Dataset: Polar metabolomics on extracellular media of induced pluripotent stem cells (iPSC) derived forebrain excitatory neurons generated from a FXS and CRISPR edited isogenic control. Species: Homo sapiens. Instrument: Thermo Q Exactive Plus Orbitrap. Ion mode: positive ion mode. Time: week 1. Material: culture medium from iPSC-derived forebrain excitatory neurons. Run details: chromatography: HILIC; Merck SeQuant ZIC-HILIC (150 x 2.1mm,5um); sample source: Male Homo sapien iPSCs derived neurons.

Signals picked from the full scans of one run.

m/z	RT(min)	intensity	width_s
116.076	6.78	3.3e6	17
310.107	6.78	1.6e6	13
116.078	6.78	1.5e6	18
116.112	6.78	1.3e6	6
116.057	6.78	1.3e6	16
116.084	6.78	1.2e6	14
116.080	6.78	9.5e5	16
70.063	6.78	6.4e5	7
98.060	6.80	5.3e5	21
116.071	6.83	9.8e8	7
70.066	6.85	7.1e7	16
117.074	6.85	5.7e7	20
234.077	6.85	5.2e6	72
121.087	6.85	2.0e6	18
157.097	6.85	1.7e6	23
198.089	6.85	7.0e5	16
116.075	6.87	6.6e6	20
72.081	6.87	4.0e6	6
445.165	6.87	5.8e5	41
70.066	6.90	5.8e7	6
182.081	6.92	8.6e6	17
136.076	6.92	3.6e6	17
140.068	6.92	1.1e6	30
119.049	6.92	8.6e5	17
147.044	6.92	6.8e5	17
91.055	6.92	6.2e5	19
240.095	6.94	9.1e6	16
165.055	6.94	3.0e6	16
250.051	6.94	2.2e6	33
156.042	6.94	8.7e5	16
256.069	6.94	6.9e5	13
283.132	6.94	5.0e5	29
123.044	6.97	1.2e6	19
262.077	6.97	6.8e5	17
218.113	6.99	8.7e6	19
88.076	6.99	2.0e6	4
201.087	6.99	6.9e5	19
147.076	6.99	5.3e5	16
71.069	7.02	1.5e6	6
117.068	7.04	1.1e6	10
122.081	7.09	3.4e6	12
95.061	7.09	5.2e5	14
123.040	7.11	7.8e5	14
104.071	7.14	1.1e6	12
74.097	7.16	4.7e6	22
168.069	7.16	1.2e6	23
162.104	7.16	5.9e5	13
118.086	7.18	1.9e7	313
104.107	7.18	8.9e5	27
115.087	7.18	5.7e5	36
98.072	7.18	4.9e5	55
162.112	7.21	1.1e8	14
104.071	7.21	1.1e6	17
139.018	7.21	5.2e5	29
72.081	7.23	2.1e6	26
122.081	7.23	1.7e6	9
105.070	7.23	5.4e5	23
123.041	7.26	9.8e5	16
88.076	7.28	3.0e6	26
70.066	7.28	1.7e6	19
86.097	7.30	2.0e6	22
131.118	7.30	1.5e6	52
166.053	7.33	6.9e5	16
74.097	7.35	4.5e6	4
136.062	7.40	1.4e6	9
74.097	7.45	4.7e6	16
168.077	7.50	1.4e7	12
86.097	7.50	1.9e6	14
297.111	7.50	5.1e5	12
174.076	7.52	1.2e6	13
380.166	7.52	6.5e5	13
294.118	7.55	1.4e7	12
276.108	7.55	8.2e5	12
132.102	7.59	2.7e6	7
174.076	7.62	1.2e6	14
128.071	7.62	7.5e5	53
282.118	7.67	1.7e7	12
264.108	7.67	1.1e6	14
162.076	7.67	5.9e5	19
381.129	7.67	5.7e5	10
234.097	7.67	4.9e5	12
252.108	7.69	2.2e6	12
205.068	7.69	1.8e6	13
74.061	7.71	2.4e6	6
72.081	7.71	1.6e6	14
74.097	7.74	4.9e6	25
88.076	7.74	2.9e6	33
130.159	7.74	9.6e5	49
102.055	7.76	7.0e6	6
304.100	7.76	6.0e6	12
132.102	7.76	3.2e6	9
274.090	7.76	1.1e6	10
113.108	7.76	7.1e5	19
247.140	7.76	4.7e5	12
74.061	7.79	1.6e7	6
86.097	7.79	2.2e6	16
104.071	7.79	9.8e5	22
131.118	7.81	1.3e6	7
214.091	7.83	1.2e6	45
146.081	7.83	9.1e5	20
261.088	7.83	5.6e5	19
102.055	7.86	2.7e7	7
84.045	7.86	9.4e5	7
120.066	7.88	1.1e8	13
121.069	7.88	5.1e6	13
86.061	7.88	1.0e6	6
97.076	7.88	5.7e5	22
125.071	7.88	5.6e5	14
212.095	7.91	2.8e7	45
74.061	7.91	2.8e7	9
380.151	7.91	4.8e5	14
203.053	7.93	1.1e6	22
120.061	7.93	6.6e5	13
120.069	7.93	5.2e5	14
74.061	7.95	2.7e7	11
168.069	7.95	1.2e6	33
90.055	7.95	1.0e6	4
194.085	7.95	9.3e5	29
164.029	7.95	8.7e5	23
297.111	7.95	8.3e5	10
234.077	7.98	1.3e7	30
157.080	7.98	2.4e6	7
106.087	7.98	1.3e6	20
131.118	7.98	9.7e5	7
292.103	7.98	8.0e5	13
132.066	8.03	3.5e7	14
86.061	8.03	4.1e6	14
133.069	8.03	2.0e6	10
250.051	8.03	1.9e6	43
258.110	8.03	1.2e6	14
114.055	8.03	7.1e5	17
140.068	8.03	7.0e5	17
90.055	8.07	7.6e6	14
133.069	8.07	1.7e6	12
280.092	8.10	7.3e5	12
318.129	8.12	1.2e6	29
111.056	8.12	1.2e6	9
389.048	8.12	5.5e5	13
178.059	8.15	6.8e6	20
309.129	8.17	1.6e6	14
151.048	8.17	5.3e5	6
331.111	8.19	5.2e5	16
116.071	8.22	4.1e6	6
131.118	8.24	1.9e6	39
159.149	8.24	1.4e6	17
151.048	8.24	8.8e5	12
104.107	8.24	7.7e5	20
126.055	8.24	6.5e5	38
84.045	8.27	1.1e7	10
169.058	8.27	4.3e6	14
136.062	8.27	7.8e5	12
112.087	8.27	6.5e5	23
152.032	8.27	5.4e5	14
116.071	8.29	4.1e6	9
111.075	8.29	1.0e6	10
113.108	8.29	6.9e5	46
130.050	8.31	5.9e7	14
147.076	8.31	5.7e7	14
84.045	8.31	1.4e7	14
171.076	8.31	1.6e6	13
191.040	8.31	7.1e5	17
129.066	8.31	6.3e5	17
111.056	8.34	2.5e6	9
83.061	8.34	1.4e6	40
101.071	8.34	1.3e6	12
119.090	8.39	8.8e5	22
129.066	8.39	7.3e5	19
290.084	8.39	6.4e5	14
88.076	8.41	3.1e6	25
268.103	8.43	1.2e6	13
133.061	8.43	1.0e6	10
365.105	8.46	2.6e6	17
111.056	8.48	2.0e6	6
576.193	8.48	9.4e5	23
133.061	8.51	9.5e5	7
74.097	8.53	4.6e6	6
132.102	8.60	2.4e6	13
86.097	8.60	1.6e6	20
136.062	8.63	8.0e5	251
111.075	8.67	1.1e6	9
157.074	8.67	8.1e5	58
74.097	8.70	5.7e6	13
88.076	8.70	3.2e6	7
116.071	8.70	2.7e6	16
132.102	8.70	2.3e6	75
130.159	8.70	1.0e6	30
93.045	8.70	8.0e5	58
156.077	8.72	6.8e7	58
111.056	8.72	1.6e6	14
110.072	8.75	2.1e7	58
106.050	8.75	5.7e6	14
83.061	8.75	1.9e6	16
88.040	8.75	8.3e5	14
162.097	8.75	7.8e5	58
119.090	8.75	7.7e5	16
113.108	8.75	6.7e5	13
95.061	8.77	1.4e6	74
445.165	8.77	6.3e5	20
150.014	8.80	6.8e5	20
198.085	8.87	6.5e5	12
139.018	8.87	6.3e5	26
88.076	8.89	3.1e6	15
159.076	8.89	1.3e6	13
176.103	8.89	1.1e6	13
74.097	8.92	5.7e6	7
184.073	8.94	5.8e5	22
86.097	8.96	1.4e6	4
139.018	8.99	6.5e5	10
123.041	9.01	1.1e6	58
131.118	9.01	8.9e5	15
113.108	9.06	7.9e5	20
86.097	9.11	1.3e6	20
119.090	9.11	7.0e5	7
72.081	9.13	8.6e5	6
139.018	9.13	6.3e5	22
111.056	9.28	1.6e6	31
139.123	9.28	5.4e5	70
74.097	9.30	5.9e6	26
88.076	9.30	3.0e6	23
113.108	9.30	8.1e5	12
86.097	9.33	1.4e6	6
72.081	9.33	1.0e6	23
130.159	9.45	9.0e5	13
113.108	9.45	8.0e5	7
119.090	9.45	7.5e5	9
139.123	9.45	6.1e5	10
241.031	9.45	6.1e5	15
214.082	9.52	9.2e5	20
74.097	9.55	6.2e6	7
111.056	9.55	2.7e6	13
104.071	9.55	5.4e5	25
309.165	9.57	1.1e6	13
95.061	9.59	8.5e5	62
72.081	9.59	7.9e5	10
90.092	9.59	7.7e5	55
111.075	9.59	6.3e5	22
111.056	9.62	2.9e6	19
86.097	9.62	1.5e6	22
130.159	9.62	9.5e5	9
119.090	9.62	7.6e5	35
104.071	9.62	5.6e5	7
104.107	9.72	5.1e6	6
116.071	9.74	1.7e6	15
239.014	9.74	1.0e6	33
113.108	9.74	8.2e5	20
119.090	9.74	6.7e5	6
119.090	9.81	6.5e5	106
131.118	9.84	1.0e6	110
104.107	9.88	6.1e7	6
139.018	9.88	6.0e5	29
132.102	9.96	1.6e6	17
116.071	9.96	1.5e6	9
123.041	9.96	1.3e6	57
72.081	9.96	9.4e5	17
74.097	9.98	6.9e6	38
130.159	9.98	9.2e5	19
104.107	10.05	1.3e8	13
105.111	10.05	7.8e6	19
110.072	10.05	3.4e6	19
88.076	10.05	3.1e6	62
123.040	10.08	1.5e6	13
113.108	10.08	9.2e5	38
337.171	10.13	4.3e6	14
309.165	10.15	7.2e5	13
116.071	10.17	1.3e6	6
104.111	10.17	6.8e5	12
265.139	10.20	5.1e5	16
74.097	10.22	7.0e6	7
86.097	10.22	1.2e6	20
72.081	10.22	8.6e5	6
139.018	10.22	7.4e5	65
140.082	10.22	6.1e5	10
265.112	10.29	1.4e7	30
122.071	10.29	5.0e6	32
74.097	10.32	7.2e6	4
144.048	10.32	2.2e6	32
111.092	10.32	6.6e5	96
111.092	10.37	6.1e5	6
74.097	10.39	7.4e6	7
123.041	10.39	1.3e6	50
86.097	10.39	1.2e6	12
130.159	10.39	9.1e5	12
105.111	10.46	7.8e5	17
140.082	10.49	9.3e5	16
74.097	10.51	7.7e6	12
128.954	10.54	4.9e5	57
72.081	10.56	8.6e5	26
140.082	10.59	8.6e5	10
116.071	10.66	2.2e6	9
86.097	10.71	1.1e6	9
88.076	10.73	3.1e6	26
130.159	10.95	9.3e5	39
111.092	11.00	7.8e5	29
74.097	11.05	8.9e6	35
111.092	11.07	7.0e5	10
86.097	11.10	1.1e6	31
116.071	11.12	1.5e6	29
112.087	11.19	6.1e5	9
112.087	11.27	6.6e5	15
88.076	11.29	3.2e6	26
116.071	11.29	1.5e6	13
123.041	11.29	1.2e6	28
130.159	11.29	1.1e6	7
139.018	11.29	7.3e5	93
130.159	11.41	9.2e5	6
74.097	11.46	8.8e6	6
86.097	11.49	9.9e5	20
116.071	11.53	1.4e6	9
130.159	11.53	9.4e5	6
119.090	11.56	5.8e5	10
116.071	11.63	1.5e6	51
130.159	11.63	9.8e5	6
72.081	11.63	8.2e5	23
130.159	11.73	9.4e5	6
74.097	11.75	9.5e6	19
86.097	11.80	9.4e5	20
128.954	11.85	4.8e5	79
74.097	11.97	1.0e7	19
111.092	12.04	7.8e5	52
86.097	12.07	9.5e5	6
88.076	12.09	3.3e6	7
130.159	12.12	1.1e6	23
72.081	12.12	8.3e5	17
111.092	12.12	8.2e5	16
74.097	12.14	1.1e7	12
86.097	12.16	8.6e5	12
123.041	12.24	1.3e6	39
130.159	12.26	1.1e6	9
123.041	12.31	1.2e6	49
74.097	12.38	1.2e7	20
72.081	12.43	8.8e5	7
130.086	12.45	3.5e6	6
119.090	12.45	5.3e5	9
86.097	12.48	8.4e5	4
251.160	12.50	1.0e7	20
233.149	12.50	1.0e6	20
118.087	12.53	1.1e7	204
119.090	12.53	6.4e5	52
84.081	12.55	4.0e6	10
113.108	12.55	1.2e6	158
462.248	12.55	1.0e6	16
139.123	12.57	1.1e6	218
72.081	12.57	9.0e5	19
130.086	12.62	1.1e7	17
358.200	12.62	1.3e6	19
148.116	12.62	1.1e6	19
191.103	12.62	6.8e5	20
147.113	12.65	1.6e7	17
84.081	12.65	5.1e6	14
191.077	12.65	6.4e5	25
88.076	12.67	3.3e6	6
234.077	12.67	9.9e5	26
129.102	12.67	7.0e5	20
74.097	12.70	1.2e7	22
88.076	12.72	3.5e6	10
144.982	12.74	2.1e6	114
74.097	12.82	1.3e7	12
116.071	12.82	1.5e6	39
86.097	12.82	8.4e5	23
88.076	12.84	3.1e6	10
130.159	12.94	1.1e6	13
139.018	12.98	5.8e5	30
74.097	13.01	1.2e7	10
123.055	13.03	5.7e5	261
175.119	13.08	4.6e7	12
386.207	13.13	1.4e6	25
130.098	13.13	6.0e5	32
176.116	13.15	7.3e5	26
139.018	13.15	5.9e5	6
219.109	13.15	5.7e5	22
74.097	13.18	1.2e7	6
181.139	13.18	1.4e6	25
131.118	13.18	5.4e5	13
197.101	13.20	8.7e5	23
158.092	13.20	5.8e5	25
74.097	13.25	1.4e7	7
116.071	13.25	1.7e6	74
88.076	13.27	3.3e6	12
113.108	13.27	1.1e6	19
72.081	13.27	9.4e5	30
86.097	13.27	9.3e5	27
130.159	13.30	1.2e6	19
119.090	13.32	5.4e5	7
146.980	13.37	8.6e5	58
131.118	13.37	5.6e5	16
123.055	13.37	5.5e5	13
74.097	13.42	1.2e7	6
113.108	13.49	1.0e6	10
86.097	13.49	9.0e5	20
112.087	13.49	8.5e5	27
130.159	13.56	1.2e6	10
123.041	13.61	1.2e6	59
72.081	13.61	9.3e5	13
86.097	13.66	6.9e5	10
131.086	13.73	5.1e5	116
130.159	13.78	1.2e6	13
72.081	13.78	9.9e5	10
123.055	13.78	5.3e5	22
74.097	13.88	1.4e7	25
130.159	13.88	1.3e6	6
